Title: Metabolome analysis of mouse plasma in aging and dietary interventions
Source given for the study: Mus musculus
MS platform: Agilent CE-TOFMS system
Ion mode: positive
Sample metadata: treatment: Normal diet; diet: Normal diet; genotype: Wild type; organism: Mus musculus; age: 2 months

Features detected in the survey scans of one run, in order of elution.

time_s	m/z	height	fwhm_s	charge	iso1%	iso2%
1600	116.996	5.6e3	6	-	-	-
1600	66.742	4.0e3	3	-	-	-
1600	87.080	2.7e3	29	-	-	-
1600	182.033	2.9e3	5	-	-	-
1601	65.996	9.0e3	4	-	-	-
1601	297.239	3.1e3	12	-	-	-
1604	97.171	6.0e3	23	-	-	-
1604	64.980	2.7e3	9	-	-	-
1605	457.353	3.2e3	245	1	33	-
1606	65.925	9.8e3	9	-	-	-
1607	66.474	5.5e3	5	-	-	-
1607	107.072	3.9e3	70	-	-	-
1608	267.228	2.6e3	26	-	-	-
1608	67.016	3.2e3	4	-	-	-
1610	66.756	4.0e3	5	-	-	-
1610	64.975	2.8e3	6	-	-	-
1611	64.016	3.6e3	7	-	-	-
1616	66.992	3.3e3	5	-	-	-
1620	65.846	1.2e4	8	-	-	-
1620	55.037	1.1e4	59	-	-	-
1622	66.860	3.6e3	4	-	-	-
1622	67.379	2.6e3	7	-	-	-
1623	64.019	3.8e3	8	-	-	-
1624	116.996	5.4e3	7	-	-	-
1624	66.780	3.8e3	5	-	-	-
1624	67.309	2.7e3	5	-	-	-
1624	66.277	7.3e3	5	-	-	-
1626	116.986	4.6e3	5	-	-	-
1626	151.095	4.3e3	52	-	-	-
1626	66.756	3.7e3	5	-	-	-
1627	66.456	5.2e3	5	-	-	-
1628	67.233	2.9e3	5	-	-	-
1629	107.069	3.5e3	6	-	-	-
1630	97.171	8.1e3	21	-	-	-
1630	68.022	3.9e3	7	-	-	-
1631	66.408	6.0e3	6	-	-	-
1632	66.394	5.9e3	7	-	-	-
1632	66.926	3.3e3	6	-	-	-
1633	135.026	3.1e3	15	-	-	-
1633	297.239	3.0e3	11	-	-	-
